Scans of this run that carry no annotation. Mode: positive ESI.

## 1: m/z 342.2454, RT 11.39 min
strong (>30%): 75.0259 301.1407
medium (5-30%): 105.0333 117.0729 163.0751 256.2106 302.1445
weak (<5%): 59.9026

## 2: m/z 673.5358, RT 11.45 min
strong (>30%): 75.0260
medium (5-30%): 93.0366 117.0728 286.2191 304.2298 328.2660
weak (<5%): 76.0253 89.0415 287.2211 360.2383

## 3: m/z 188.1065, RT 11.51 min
strong (>30%): 69.0447 75.0260 145.0586
medium (5-30%): 105.9535 106.9044 147.9307 169.0959 173.0836 188.1077
weak (<5%): 77.0217 95.0325 102.0372 146.9800 153.1909

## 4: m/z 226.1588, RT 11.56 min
strong (>30%): 226.1588
medium (5-30%): 98.9612 99.9691 114.9561 115.9635 117.9798 143.9588 186.2214
weak (<5%): 57.0700 88.8885 105.0336 115.9460 116.9714 139.9877

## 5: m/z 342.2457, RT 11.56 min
strong (>30%): 75.0261 301.1408
medium (5-30%): 95.0852 99.1070 117.0728 163.0749 213.8354 239.1773
weak (<5%): 216.7918

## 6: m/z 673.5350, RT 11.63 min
strong (>30%): 75.0260 117.0728
medium (5-30%): 93.0365 286.2190 304.2293 328.2653
weak (<5%): 76.0254 89.0416 116.0521 287.2220 360.2364

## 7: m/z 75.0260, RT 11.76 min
strong (>30%): 58.0652 72.4288

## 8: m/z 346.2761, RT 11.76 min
strong (>30%): 75.0260 286.2193
medium (5-30%): 93.0366 117.0729 287.2216 304.2298
weak (<5%): 76.0256 76.0295 89.0415 230.2112 242.2296 260.2402 305.2326

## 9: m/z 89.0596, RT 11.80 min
strong (>30%): 72.0442 72.0806
medium (5-30%): 70.0651

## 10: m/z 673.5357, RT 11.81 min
strong (>30%): 75.0260
medium (5-30%): 93.0366 117.0729 286.2197 304.2302 328.2662
weak (<5%): 76.0256 89.0417

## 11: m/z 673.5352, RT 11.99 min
strong (>30%): 75.0260 117.0728
medium (5-30%): 93.0365 286.2193 304.2296 328.2660
weak (<5%): 76.0257 89.0414 287.2234 360.2380

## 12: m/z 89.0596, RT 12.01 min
strong (>30%): 70.0649 72.0443 72.0805

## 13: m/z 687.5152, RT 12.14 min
strong (>30%): 75.0260
medium (5-30%): 117.0727 226.1798 286.2202 328.2641
weak (<5%): 76.0252 182.1906 203.8853 300.2003 306.9230 484.9639

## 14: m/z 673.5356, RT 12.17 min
strong (>30%): 75.0260
medium (5-30%): 93.0366 117.0729 286.2193 304.2292 328.2662
weak (<5%): 76.0256 89.0417 287.2246

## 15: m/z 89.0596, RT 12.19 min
strong (>30%): 55.8915 63.9561 70.0650 72.0443

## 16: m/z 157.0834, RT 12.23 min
strong (>30%): 157.0835
medium (5-30%): 102.0913
weak (<5%): 51.9422 73.0130 84.9778

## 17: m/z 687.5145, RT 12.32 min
strong (>30%): 75.0259 117.0727
medium (5-30%): 93.0365 286.2196
weak (<5%): 78.8695 146.0624 183.1730 226.1792 292.2193 300.1988

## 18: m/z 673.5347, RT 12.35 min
strong (>30%): 75.0260 117.0729
medium (5-30%): 93.0366 286.2192 304.2291 328.2661
weak (<5%): 76.0255 89.0417 107.0519 287.2237

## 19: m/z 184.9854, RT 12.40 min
strong (>30%): 143.0634 167.0997
medium (5-30%): 69.0447 75.0261 169.0795
weak (<5%): 89.0416 93.0364 99.9697 103.9550 117.9793 160.9529 168.1019

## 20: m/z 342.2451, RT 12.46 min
strong (>30%): 75.0260 301.1409
medium (5-30%): 117.0732 256.2086
weak (<5%): 76.0254 80.9065 89.0413 93.0361 195.7641 226.1804 254.3198 302.1439 308.0982 329.3281

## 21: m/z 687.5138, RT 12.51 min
strong (>30%): 75.0260 117.0727
medium (5-30%): 226.1806 286.2194 328.2674
weak (<5%): 89.0415 93.0365 183.1746 300.1987 304.2289 360.2347 401.6789 543.1753 612.8738

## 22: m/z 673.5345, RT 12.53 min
strong (>30%): 75.0260 117.0728
medium (5-30%): 93.0365 286.2195 304.2308 328.2663
weak (<5%): 76.0253 89.0415 287.2214

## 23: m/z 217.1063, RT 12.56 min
strong (>30%): 111.0438 155.0704 173.0807 217.1051
medium (5-30%): 83.0489

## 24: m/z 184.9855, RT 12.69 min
strong (>30%): 143.0634 167.0998
medium (5-30%): 69.0448 75.0260 169.0797
weak (<5%): 75.8957 99.9692 111.0915 168.1025

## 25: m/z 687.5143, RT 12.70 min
strong (>30%): 75.0260
medium (5-30%): 117.0728 226.1791 286.2195
weak (<5%): 50.9549 91.9775 141.9957 162.2018 230.9144 303.8408 328.2661 410.8882 472.0803

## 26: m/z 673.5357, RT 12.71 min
strong (>30%): 75.0260
medium (5-30%): 93.0365 117.0728 286.2189 304.2296 328.2657
weak (<5%): 76.0254 89.0417 287.2226

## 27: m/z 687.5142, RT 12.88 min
strong (>30%): 75.0260 117.0728
medium (5-30%): 226.1803 286.2206
weak (<5%): 93.0367 114.9380 120.8865 162.1959 183.1750 185.9512 304.2296 328.2670

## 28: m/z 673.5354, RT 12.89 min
strong (>30%): 75.0260 117.0728
medium (5-30%): 93.0366 286.2192 304.2284 328.2652
weak (<5%): 76.0255 89.0413 107.0521

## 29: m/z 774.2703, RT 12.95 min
strong (>30%): 149.0447 221.0843 222.0848 225.0427
medium (5-30%): 73.0466 150.0456 209.0119 223.0822 226.0429 239.0941 281.0509 360.2364 361.2389 362.2366

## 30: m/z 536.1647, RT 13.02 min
strong (>30%): 149.0445 281.0507 299.0611
medium (5-30%): 73.0466 89.9652 113.8817 221.0840 282.0532 344.9755
weak (<5%): 57.9540 60.9738 139.9034 200.0548 359.8216

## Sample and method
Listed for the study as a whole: Aspergillaceae sp., Meruliaceae sp.
Acquired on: Q Exactive Plus
Extract: ethanol swab extract
Method: reverse phase LC-MS/MS, Q Exactive Plus
Material: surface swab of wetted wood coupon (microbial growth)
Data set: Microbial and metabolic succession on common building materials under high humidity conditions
